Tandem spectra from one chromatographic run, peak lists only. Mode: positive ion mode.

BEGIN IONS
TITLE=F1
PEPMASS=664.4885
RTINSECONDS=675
99.0798 184
117.0908 682
157.1042 217
157.1237 235
175.1342 443
186.1257 373
215.1457 155
233.1742 263
313.1995 279
331.2101 256
351.2260 405
371.2409 199
380.2489 784
389.2531 841
409.2682 719
409.7719 404
429.2869 185
438.2899 730
438.7915 360
447.2947 999
448.2930 165
467.3105 653
467.8117 337
496.3332 398
496.8367 204
505.3361 900
525.3560 314
525.8553 194
545.3727 165
554.3748 240
561.3684 161
563.3781 601
564.3819 257
583.4014 169
621.4210 953
622.4236 268
END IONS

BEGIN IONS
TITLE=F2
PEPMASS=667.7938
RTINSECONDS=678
99.0810 20
117.0913 68
157.1042 18
157.1219 20
175.1341 32
186.1257 39
215.1484 18
233.1753 19
249.0631 17
313.2007 27
331.2076 27
351.2284 23
371.2435 22
380.2473 34
380.7499 25
389.2514 72
409.2686 62
409.7704 21
429.2844 25
438.2903 81
438.7932 29
447.2965 91
467.3107 59
467.8138 22
496.3330 43
496.8343 22
505.3358 75
506.3453 19
525.3554 37
525.8552 22
554.3762 18
563.3782 63
564.3832 28
621.4186 59
622.4203 21
667.7940 999
END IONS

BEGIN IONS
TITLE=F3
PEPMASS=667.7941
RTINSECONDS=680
99.0813 26
117.0911 54
157.1047 21
157.1221 17
175.1341 29
186.1254 39
233.1764 17
273.1862 18
313.2006 38
331.2112 23
342.2269 19
351.2275 33
371.2428 20
380.2482 54
380.7488 29
389.2510 65
409.2689 82
409.7702 34
429.2824 16
438.2901 57
438.7981 23
447.2934 97
448.2978 21
467.3092 52
467.8120 33
496.3314 51
496.8370 23
505.3383 71
506.3409 24
525.3517 37
554.3723 23
563.3777 68
564.3803 31
621.4194 76
622.4214 20
667.7939 999
END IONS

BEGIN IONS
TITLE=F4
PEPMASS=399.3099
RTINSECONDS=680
115.9640 132
116.9700 69
117.9620 68
133.9738 43
147.1185 44
344.6615 36
352.6795 192
353.1807 63
353.6816 30
399.3096 999
END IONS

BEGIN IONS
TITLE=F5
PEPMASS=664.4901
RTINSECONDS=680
99.0790 264
117.0906 616
157.1037 174
157.1219 166
175.1341 354
186.1241 360
215.1470 203
233.1754 324
244.1691 169
273.1872 181
313.2018 329
331.2062 163
351.2281 439
371.2426 300
380.2466 401
389.2529 683
409.2693 496
409.7727 320
429.2841 178
438.2888 638
438.7939 423
447.2938 999
448.2983 220
467.3141 460
467.8121 290
496.3297 598
496.8350 231
503.3223 168
505.3367 917
506.3402 208
525.3538 303
525.8570 215
554.3756 204
563.3757 702
621.4236 683
622.4233 232
END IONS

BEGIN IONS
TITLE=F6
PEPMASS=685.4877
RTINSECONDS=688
99.0798 364
115.0755 315
117.0900 464
157.1084 268
157.1193 341
175.1346 477
186.1243 530
233.1782 309
273.1851 230
313.1997 380
331.2087 285
342.2176 360
351.2270 226
380.2482 622
389.2542 608
409.2710 679
410.2715 241
438.2887 715
438.7934 230
447.2948 919
467.3141 660
467.8108 257
496.3337 935
496.8336 285
503.3186 233
505.3374 999
525.3544 427
525.8539 311
545.3695 225
554.3782 429
563.3790 851
564.3845 223
621.4188 903
622.4241 233
679.4639 780
680.4614 406
END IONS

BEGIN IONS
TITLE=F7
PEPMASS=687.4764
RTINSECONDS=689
117.0910 59
157.1039 66
157.1236 42
175.1349 60
186.1246 45
233.1779 35
313.2001 55
331.2101 46
342.2183 35
351.2268 62
371.2413 38
380.2477 87
389.2504 102
409.2680 108
409.7715 58
437.2792 33
438.2930 117
438.7907 85
447.2929 145
467.3114 131
467.8166 65
496.3319 105
496.8356 51
505.3388 80
506.3461 42
525.3530 54
525.8585 39
554.3753 44
563.3773 83
564.3833 44
583.3932 39
621.4211 105
622.4256 52
679.4606 118
680.4598 55
687.4779 999
END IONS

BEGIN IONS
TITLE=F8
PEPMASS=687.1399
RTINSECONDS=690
99.0792 20
117.0910 54
157.1044 27
175.1336 50
186.1240 28
203.0936 18
215.1472 19
313.2010 31
331.2095 28
342.2180 26
351.2286 25
371.2416 39
380.2460 46
380.7477 19
389.2517 83
409.2686 58
409.7696 39
438.2919 60
438.7911 34
447.2931 76
448.2968 30
467.3112 57
467.8192 40
496.3299 42
496.8312 35
505.3368 71
506.3361 31
525.3559 44
525.8557 23
554.3823 26
563.3758 57
564.3789 16
621.4197 76
679.4629 91
680.4596 31
687.1409 999
END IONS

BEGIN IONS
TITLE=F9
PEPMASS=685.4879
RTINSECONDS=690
99.0800 304
117.0905 764
157.1055 299
157.1224 361
175.1341 560
186.1244 603
215.1459 280
233.1758 337
313.2029 256
331.2105 442
342.2233 221
351.2234 423
380.2482 754
380.7545 222
389.2495 918
409.2696 808
409.7694 284
429.2864 306
438.2925 720
438.7972 383
447.2957 999
448.2983 226
467.3110 845
467.8162 319
496.3319 808
496.8380 246
505.3354 957
506.3424 276
525.3494 402
554.3716 253
563.3787 672
564.3865 258
621.4199 816
622.4258 296
679.4639 895
680.4689 378
END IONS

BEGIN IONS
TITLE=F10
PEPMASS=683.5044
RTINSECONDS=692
99.0805 355
115.0754 316
117.0909 686
157.1032 319
175.1343 775
186.1241 484
233.1749 314
331.2125 280
337.1063 263
342.2224 307
351.2262 269
365.1342 332
366.1413 371
371.2416 263
380.2478 667
380.7499 280
389.2526 700
409.2693 733
409.7728 404
438.2910 876
438.7905 445
447.2947 999
448.2980 274
467.3128 863
467.8154 433
496.3301 612
496.8328 449
505.3379 703
506.3406 295
525.3538 505
525.8545 344
554.3753 343
563.3810 583
621.4190 863
679.4639 741
680.4686 353
END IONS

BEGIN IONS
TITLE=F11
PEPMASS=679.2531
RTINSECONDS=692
99.0806 35
115.0741 37
117.0904 113
157.1056 68
175.1335 130
186.1231 38
215.1481 37
233.1771 52
313.2013 54
337.1061 532
338.1095 125
342.2233 51
351.2250 56
365.1372 999
366.1416 234
380.2478 90
389.2535 129
409.2644 103
409.7654 53
429.2815 41
438.2910 127
438.7924 49
447.2950 141
448.2964 50
467.3086 177
467.8123 53
496.3285 83
505.3375 123
525.3522 53
554.3699 37
554.8748 46
563.3795 94
583.3936 34
621.4196 71
END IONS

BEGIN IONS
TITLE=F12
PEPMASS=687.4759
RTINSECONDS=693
99.0806 26
117.0907 72
157.1222 23
175.1327 51
186.1249 35
313.1989 54
331.2128 35
351.2261 46
371.2422 51
380.2475 70
380.7513 38
389.2521 63
390.2605 27
409.2707 126
409.7727 33
429.2846 23
438.2894 115
438.7903 43
447.2929 101
448.2986 23
467.3108 104
467.8142 36
496.3341 75
496.8345 39
505.3336 96
506.3366 29
525.3551 56
525.8532 27
554.3731 40
563.3770 70
564.3801 25
621.4179 70
622.4223 28
679.4642 109
680.4632 46
687.4749 999
END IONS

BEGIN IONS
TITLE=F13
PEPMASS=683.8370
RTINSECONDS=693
87.0438 211
99.0811 320
117.0917 636
157.1047 342
157.1229 204
175.1337 508
186.1253 358
233.1760 210
273.1891 246
313.1980 291
331.2109 328
338.1093 217
351.2258 399
365.1361 292
371.2401 223
380.2479 670
380.7469 347
389.2550 813
409.2694 656
438.2889 784
438.7921 238
447.2944 999
448.2986 260
467.3122 702
467.8121 467
496.3359 552
496.8340 379
505.3359 775
525.3583 510
554.3747 284
554.8708 216
563.3779 715
564.3813 216
621.4214 699
679.4617 941
680.4684 294
END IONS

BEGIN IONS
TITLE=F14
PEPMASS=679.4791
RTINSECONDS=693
99.0794 59
108.0861 43
115.0762 50
117.0915 186
157.1021 37
157.1238 55
175.1327 150
186.1254 72
233.1767 56
291.2155 45
313.1975 74
331.2099 82
337.1068 546
338.1116 113
351.2293 48
365.1374 999
366.1383 226
380.2460 89
380.7509 43
389.2495 119
409.2697 114
409.7716 42
438.2885 61
438.7899 76
447.2902 146
467.3089 71
496.3356 82
496.8339 51
505.3357 168
525.3547 62
525.8603 50
545.3661 36
554.3689 43
563.3787 141
612.4210 38
621.4244 125
END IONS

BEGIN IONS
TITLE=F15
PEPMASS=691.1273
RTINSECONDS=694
155.0798 31
174.0742 50
203.0926 44
307.1063 33
365.1471 34
389.2529 32
423.1940 39
539.2708 32
563.3727 42
621.4232 50
679.4655 45
687.1391 152
687.4756 999
687.8093 875
688.1439 378
688.4828 120
688.8058 41
END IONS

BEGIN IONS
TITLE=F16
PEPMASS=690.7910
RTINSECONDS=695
174.0735 34
563.3775 32
679.4651 34
686.8088 68
687.1398 999
687.4757 971
687.8102 598
688.1437 196
688.4738 71
END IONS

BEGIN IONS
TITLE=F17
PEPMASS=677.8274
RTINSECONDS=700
117.0926 68
175.1340 49
233.1769 47
337.1058 521
338.1082 95
351.2267 47
365.1369 999
366.1411 249
371.2335 33
380.2502 65
380.7518 43
389.2544 83
409.2653 93
409.7673 37
438.2874 89
438.7884 36
447.2995 95
448.2938 33
467.3142 92
467.8171 38
487.3286 32
496.3298 85
505.3379 78
525.3549 43
554.3773 39
554.8760 42
563.3800 57
583.3853 37
621.4225 57
END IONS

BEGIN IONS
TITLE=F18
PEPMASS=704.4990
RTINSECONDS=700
115.0771 44
117.0894 37
175.1331 49
233.1709 41
365.1379 999
366.1431 143
380.2553 44
409.2761 41
438.2977 54
438.7916 34
445.2828 34
447.2940 65
467.3110 37
505.3369 45
621.4243 53
679.4553 44
END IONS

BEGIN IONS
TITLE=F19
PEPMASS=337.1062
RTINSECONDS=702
115.9628 41
133.9746 67
335.1840 155
337.1044 999
END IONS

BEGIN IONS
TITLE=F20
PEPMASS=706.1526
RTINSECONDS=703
81.0309 33
99.0788 38
117.0901 86
157.1075 46
174.0775 47
175.1334 34
313.2024 31
351.2277 32
365.0887 54
365.1382 999
366.1430 143
380.2475 100
389.2521 55
409.2653 53
438.2894 75
447.2938 105
467.3102 98
496.3297 80
505.3445 49
506.3356 32
525.3517 42
525.8574 52
554.3771 48
563.3749 59
583.3936 32
612.4214 34
612.9417 31
621.4149 43
679.4594 81
706.1519 874
END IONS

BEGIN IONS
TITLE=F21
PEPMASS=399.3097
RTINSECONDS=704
115.9629 108
118.9626 33
133.9732 66
149.9869 34
151.9822 38
399.3100 999
END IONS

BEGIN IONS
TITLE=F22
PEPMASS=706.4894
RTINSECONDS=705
99.0801 25
117.0907 53
157.1027 45
175.1342 42
186.1236 40
215.1478 28
233.1748 26
351.2318 39
365.1381 642
366.1410 147
367.1547 26
371.2389 28
380.2482 54
389.2492 79
409.2687 86
409.7722 41
438.2868 56
438.7914 51
439.2971 36
447.2941 62
467.3157 46
467.8123 25
496.3333 49
496.8353 28
505.3416 40
525.3518 64
525.8544 27
554.3742 44
563.3793 85
564.3806 25
583.9056 31
584.3923 23
612.9208 28
621.4200 74
679.4691 89
706.4880 999
END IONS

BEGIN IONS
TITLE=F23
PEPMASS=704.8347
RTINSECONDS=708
99.0807 98
115.0754 108
117.0917 317
157.1221 77
175.1328 133
186.1233 92
233.1754 94
313.2011 137
331.2121 77
351.2247 132
365.1381 999
366.1423 141
371.2422 79
380.2488 304
380.7462 82
389.2507 179
409.2684 190
409.7695 101
429.2836 103
438.2853 222
438.7943 124
447.2930 287
467.3055 197
467.8079 99
496.3305 217
496.8347 119
505.3355 207
506.3380 82
525.3563 186
525.8475 79
554.3637 86
563.3819 212
612.4246 72
621.4206 215
679.4644 334
680.4684 125
END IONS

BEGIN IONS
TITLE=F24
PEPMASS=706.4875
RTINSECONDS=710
117.0918 48
157.1046 16
157.1224 22
175.1337 46
186.1259 20
313.1981 36
331.2122 18
351.2288 30
365.1376 217
366.1419 42
380.2481 46
389.2515 49
409.2699 53
409.7727 19
438.2888 74
438.7907 22
447.2922 54
448.2993 17
467.3118 58
467.8079 33
495.3276 19
496.3301 41
496.8336 29
505.3363 36
525.3542 34
525.8552 15
554.3721 24
554.8764 23
563.3739 61
564.3856 16
583.3932 23
621.4192 62
679.4605 58
680.4652 24
706.4879 999
END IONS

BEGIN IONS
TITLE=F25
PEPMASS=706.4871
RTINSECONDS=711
81.0317 18
117.0901 40
157.1247 19
175.1331 25
186.1242 38
233.1746 19
273.1874 17
313.1993 29
331.2123 26
351.2291 26
365.1375 216
366.1401 33
371.2410 30
380.2491 54
380.7498 22
389.2516 46
409.2707 58
409.7697 25
438.2888 86
438.7907 36
447.2934 63
448.3020 25
467.3118 57
467.8164 36
496.3311 54
496.8334 32
505.3398 57
525.3526 45
525.8558 32
554.3755 30
563.3778 45
583.8927 20
621.4215 51
679.4593 63
680.4711 24
706.4880 999
END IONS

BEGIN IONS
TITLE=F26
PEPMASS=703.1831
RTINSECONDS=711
117.0911 611
157.1039 285
175.1349 501
186.1250 536
215.1443 217
233.1744 350
273.1886 377
313.1974 217
331.2119 246
342.2240 211
351.2254 384
365.1371 999
380.2482 478
380.7513 276
389.2524 656
409.2692 590
409.7717 266
438.2897 588
438.7926 451
447.2956 787
448.2997 216
467.3102 651
467.8135 520
496.3319 543
496.8331 286
505.3350 649
506.3423 195
525.3478 482
525.8566 190
554.3748 393
554.8790 213
563.3760 486
621.4216 519
622.4296 236
679.4587 698
680.4621 340
END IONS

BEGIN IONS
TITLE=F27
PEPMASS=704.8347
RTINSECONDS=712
99.0804 168
117.0915 291
157.1044 177
175.1339 257
186.1259 341
215.1491 168
233.1757 232
273.1881 135
313.2021 280
342.2251 138
351.2244 194
365.1374 999
380.2493 432
389.2533 348
409.2666 424
409.7711 291
429.2811 144
438.2869 599
438.7898 205
447.2934 555
448.2954 167
467.3091 400
467.8114 234
496.3322 407
496.8290 151
505.3370 442
506.3372 157
525.3553 221
525.8558 134
554.3733 163
563.3764 370
564.3792 130
621.4208 395
622.4247 143
679.4666 459
680.4639 164
END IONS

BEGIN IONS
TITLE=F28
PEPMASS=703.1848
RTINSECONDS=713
99.0807 236
117.0909 554
175.1333 492
186.1250 352
233.1749 271
313.1978 240
331.2093 248
351.2251 356
365.1371 999
371.2429 286
380.2496 510
380.7511 317
389.2504 665
409.2652 649
409.7716 278
438.2907 734
438.7913 479
447.2968 776
448.2936 229
466.3062 215
467.3120 747
467.8130 538
496.3300 756
496.8334 365
503.3170 207
505.3366 714
506.3409 262
525.3549 601
525.8582 253
554.3716 245
554.8800 259
563.3796 618
621.4174 552
622.4221 215
679.4616 694
680.4699 279
END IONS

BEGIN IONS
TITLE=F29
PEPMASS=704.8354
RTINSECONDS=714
117.0922 494
157.1055 197
175.1324 402
186.1228 276
215.1473 182
233.1758 205
313.2011 181
331.2091 150
351.2256 164
365.1377 999
366.1386 235
371.2419 222
380.2469 459
389.2505 444
409.2681 582
409.7721 275
438.2896 595
438.7940 250
447.2963 656
448.2976 138
467.3098 690
467.8102 307
495.3235 130
496.3330 526
496.8322 222
505.3332 561
506.3383 186
525.3513 323
525.8567 290
554.3728 225
554.8779 136
563.3801 470
583.3944 200
621.4227 393
679.4585 561
680.4625 181
END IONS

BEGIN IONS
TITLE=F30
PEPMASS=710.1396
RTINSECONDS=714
365.1367 233
366.1422 73
706.1566 72
706.4877 924
706.8220 999
707.1557 618
707.4908 209
707.8249 78
END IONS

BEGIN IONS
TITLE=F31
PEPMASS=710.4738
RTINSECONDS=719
365.1357 328
366.1413 63
706.4839 185
706.7563 42
706.8221 999
707.1562 585
707.4896 314
707.8260 116
708.1614 47
END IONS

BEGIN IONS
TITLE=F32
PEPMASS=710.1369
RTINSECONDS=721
365.1374 342
366.1387 86
706.1502 93
706.4862 978
706.8216 999
707.1551 657
707.4890 246
707.8269 80
END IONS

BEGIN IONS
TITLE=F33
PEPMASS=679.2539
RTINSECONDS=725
337.1045 516
338.1100 128
365.1356 999
366.1391 250
END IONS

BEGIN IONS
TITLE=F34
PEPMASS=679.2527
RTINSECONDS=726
337.1050 503
338.1077 86
365.1369 999
366.1395 200
367.1435 47
END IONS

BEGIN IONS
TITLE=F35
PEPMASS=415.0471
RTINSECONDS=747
105.0334 318
149.0602 999
150.0625 78
150.9840 100
168.9938 51
195.0110 74
212.9848 143
230.9934 44
239.0007 159
265.0153 54
283.0270 204
284.0352 34
END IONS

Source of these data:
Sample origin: Homo sapiens
Acquired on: maXis
Preparation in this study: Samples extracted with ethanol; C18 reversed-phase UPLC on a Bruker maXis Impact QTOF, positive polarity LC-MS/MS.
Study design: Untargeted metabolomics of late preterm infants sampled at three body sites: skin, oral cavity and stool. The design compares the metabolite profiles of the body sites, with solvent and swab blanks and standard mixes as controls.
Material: oral cavity swab
Method: C18 RP-UPLC maXis Impact positive mode
Clinical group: healthy late preterm infant
MassIVE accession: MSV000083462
